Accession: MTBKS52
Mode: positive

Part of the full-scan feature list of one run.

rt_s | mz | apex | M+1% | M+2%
247 | 115.968 | 1.4e1 | - | -
247 | 186.964 | 2.4e1 | - | -
248 | 159.107 | 2.9e1 | - | -
248 | 110.021 | 1.3e1 | - | -
249 | 310.048 | 2.2e1 | - | -
249 | 588.152 | 2.1e1 | - | -
249 | 114.972 | 7.1e0 | - | -
250 | 1747.373 | 4.3e1 | 62 | -
250 | 1695.460 | 3.1e1 | - | -
250 | 612.268 | 2.2e1 | - | -
250 | 330.561 | 3.0e1 | - | -
250 | 529.129 | 1.2e1 | - | -
251 | 623.089 | 6.2e0 | - | -
251 | 668.049 | 6.1e0 | - | -
252 | 112.015 | 1.3e1 | - | -
253 | 130.971 | 3.6e1 | - | -
253 | 757.225 | 3.2e1 | - | -
253 | 577.144 | 6.1e0 | - | -
253 | 155.005 | 2.9e1 | - | -
253 | 158.012 | 9.5e0 | - | -
254 | 592.269 | 2.9e1 | - | -
255 | 128.956 | 4.6e1 | - | -
255 | 801.254 | 3.6e1 | - | -
255 | 100.510 | 7.1e0 | - | -
256 | 142.965 | 9.1e0 | - | -
256 | 567.049 | 1.0e1 | - | -
256 | 110.024 | 9.1e0 | - | -
256 | 739.175 | 9.1e0 | - | -
257 | 1245.240 | 4.5e1 | - | -
257 | 552.312 | 2.9e1 | - | -
257 | 618.143 | 2.2e1 | - | -
257 | 325.051 | 1.9e1 | - | -
257 | 594.268 | 1.8e1 | - | -
258 | 650.089 | 4.5e1 | - | -
258 | 648.580 | 2.1e1 | - | -
259 | 111.983 | 1.6e1 | - | -
260 | 130.970 | 3.0e1 | - | -
260 | 115.973 | 1.2e1 | - | -
260 | 171.994 | 1.2e1 | - | -
260 | 611.166 | 3.0e1 | - | -
261 | 111.020 | 4.0e1 | - | -
261 | 201.010 | 2.3e1 | - | -
261 | 151.040 | 9.1e0 | - | -
261 | 155.005 | 3.5e1 | - | -
262 | 130.966 | 2.5e1 | - | -
262 | 593.160 | 1.8e1 | - | -
262 | 182.983 | 1.6e1 | - | -
262 | 114.971 | 1.2e1 | - | -
263 | 105.037 | 4.3e1 | - | -
263 | 518.217 | 3.6e1 | - | -
263 | 573.094 | 1.9e1 | - | -
263 | 139.991 | 1.2e1 | - | -
263 | 567.160 | 1.1e1 | - | -
263 | 145.940 | 1.1e1 | - | -
263 | 810.114 | 3.7e1 | - | -
263 | 339.076 | 3.3e1 | - | -
264 | 664.096 | 1.6e1 | - | -
264 | 771.217 | 4.7e1 | - | -
264 | 110.017 | 8.1e0 | - | -
265 | 836.186 | 4.5e1 | - | -
265 | 141.095 | 4.4e1 | - | -
265 | 1381.397 | 1.5e1 | - | -
265 | 630.647 | 2.1e1 | - | -
266 | 302.207 | 1.2e1 | - | -
266 | 578.149 | 8.1e0 | - | -
266 | 1072.713 | 5.1e0 | - | -
267 | 155.040 | 1.8e1 | - | -
267 | 112.021 | 1.1e1 | - | -
267 | 130.971 | 3.8e1 | - | -
267 | 155.001 | 3.7e1 | - | -
267 | 142.966 | 6.1e0 | - | -
268 | 182.982 | 2.7e1 | - | -
268 | 115.968 | 1.4e1 | - | -
268 | 143.967 | 1.0e1 | - | -
269 | 577.161 | 2.8e1 | - | -
269 | 461.192 | 3.5e1 | - | -
269 | 249.110 | 2.1e1 | - | -
270 | 772.228 | 3.4e1 | - | -
270 | 611.163 | 2.4e1 | - | -
270 | 112.014 | 2.0e1 | - | -
270 | 145.933 | 8.3e0 | - | -
271 | 802.219 | 2.8e1 | - | -
271 | 111.986 | 1.3e1 | - | -
271 | 143.960 | 7.1e0 | - | -
272 | 593.166 | 2.8e1 | 46 | -
272 | 332.222 | 3.1e1 | - | -
273 | 182.988 | 2.0e1 | - | -
273 | 435.119 | 2.4e1 | - | -
273 | 100.512 | 1.1e1 | - | -
274 | 1019.241 | 1.2e1 | - | -
275 | 579.170 | 2.1e1 | - | -
275 | 835.202 | 7.1e0 | - | -
276 | 186.964 | 2.5e1 | - | -
276 | 110.020 | 1.9e1 | - | -
277 | 363.147 | 3.5e1 | - | -
277 | 142.970 | 1.2e1 | - | -
277 | 462.288 | 1.1e1 | - | -
278 | 577.155 | 3.2e1 | - | -
278 | 639.163 | 2.0e1 | - | -
278 | 369.120 | 1.5e1 | - | -
